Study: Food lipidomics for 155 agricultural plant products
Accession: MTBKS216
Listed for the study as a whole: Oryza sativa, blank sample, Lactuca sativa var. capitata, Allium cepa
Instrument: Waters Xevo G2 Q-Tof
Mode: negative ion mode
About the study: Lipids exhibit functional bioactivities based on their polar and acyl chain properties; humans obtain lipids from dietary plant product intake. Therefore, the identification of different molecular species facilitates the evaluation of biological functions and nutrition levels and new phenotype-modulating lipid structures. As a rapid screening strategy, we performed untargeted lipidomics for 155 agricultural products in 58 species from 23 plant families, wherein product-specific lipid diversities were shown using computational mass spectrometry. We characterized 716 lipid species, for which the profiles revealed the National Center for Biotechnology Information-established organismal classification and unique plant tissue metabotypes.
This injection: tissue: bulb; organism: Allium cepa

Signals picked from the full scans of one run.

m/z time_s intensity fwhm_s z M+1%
1459.105 234 4.0e2 3 - -
898.527 234 1.9e2 3 - -
866.552 235 4.0e2 6 - -
697.490 235 1.8e2 4 - -
844.574 235 3.2e2 7 - -
320.721 235 3.1e2 11 - -
936.462 236 5.3e2 4 1 42
840.515 236 3.8e2 8 - -
144.882 236 2.9e2 4 - -
694.451 236 2.2e2 4 - -
200.858 236 2.6e2 6 - -
846.579 237 2.8e2 5 - -
766.533 238 5.8e2 9 - -
973.605 238 3.8e2 3 - -
879.532 239 5.2e2 2 - -
818.536 239 4.2e2 4 - -
864.585 239 3.8e2 8 - -
833.510 239 2.9e2 5 - -
843.546 239 3.0e2 5 - -
1480.021 240 4.7e2 4 - -
1522.072 240 4.2e2 5 - -
837.483 240 3.4e2 6 - -
485.280 240 2.5e2 6 - -
767.534 241 2.7e2 4 - -
1456.069 241 2.2e2 5 - -
687.486 242 3.8e2 6 - -
764.560 242 3.0e2 5 - -
839.421 242 2.0e2 3 - -
187.941 244 2.6e2 6 - -
975.624 244 2.5e2 5 - -
322.711 244 2.3e2 5 - -
980.600 246 3.9e2 8 - -
691.439 246 3.1e2 7 - -
815.553 246 6.2e2 7 - -
727.503 246 5.9e2 5 - -
688.484 246 5.8e2 3 - -
849.537 246 4.5e2 6 - -
786.577 246 4.3e2 5 - -
671.462 247 3.3e2 13 - -
788.553 247 4.1e2 3 - -
144.883 247 2.4e2 12 - -
1056.630 247 2.1e2 2 - -
784.521 248 3.2e2 5 - -
760.513 248 2.8e2 8 - -
137.011 248 2.1e2 15 - -
199.804 248 1.9e2 4 - -
669.456 248 4.8e2 13 - -
777.545 248 4.0e2 5 - -
806.584 248 2.0e2 3 - -
819.546 249 3.6e2 3 - -
758.493 249 2.4e2 4 - -
812.472 251 5.4e2 4 - -
815.531 251 5.3e2 5 - -
777.502 251 2.3e2 5 - -
870.550 252 3.1e2 4 - -
814.421 252 2.8e2 5 - -
142.884 252 2.7e2 8 - -
1500.091 253 5.7e2 5 - -
855.533 253 3.4e2 5 - -
603.492 254 3.3e2 5 - -
791.558 254 2.8e2 9 - -
838.490 255 1.9e2 9 - -
768.561 257 6.2e2 9 - -
1586.105 257 5.5e2 6 1 78
695.449 257 1.9e2 8 - -
977.636 258 2.8e2 4 - -
187.941 258 2.6e2 11 - -
769.553 259 6.4e2 3 - -
1078.601 259 4.7e2 4 - -
106.040 259 4.1e2 7 - -
793.553 260 3.8e2 10 - -
685.491 260 1.8e2 8 - -
160.842 260 2.0e2 6 - -
881.534 261 6.3e2 7 - -
943.559 261 5.3e2 5 - -
766.546 261 5.1e2 3 - -
827.553 261 3.2e2 12 - -
871.557 261 2.7e2 4 - -
136.049 261 2.4e2 5 - -
795.542 261 2.2e2 6 - -
942.547 261 3.3e2 6 - -
1105.631 262 3.3e2 5 - -
1043.618 262 2.7e2 2 - -
789.539 262 2.4e2 2 - -
835.525 262 1.8e2 4 - -
943.641 263 6.1e2 4 1 67
799.556 263 4.9e2 3 - -
432.627 263 2.3e2 4 - -
672.473 263 1.7e2 3 - -
197.808 263 4.3e2 6 - -
195.809 263 2.9e2 3 - -
231.934 264 2.7e2 4 - -
769.567 264 2.0e2 4 - -
768.542 264 1.9e2 3 - -
144.881 264 3.7e2 7 - -
671.471 264 2.6e2 8 - -
124.052 264 1.8e2 7 - -
790.545 264 1.8e2 4 - -
818.579 265 6.3e2 16 - -
826.564 265 4.2e2 10 - -
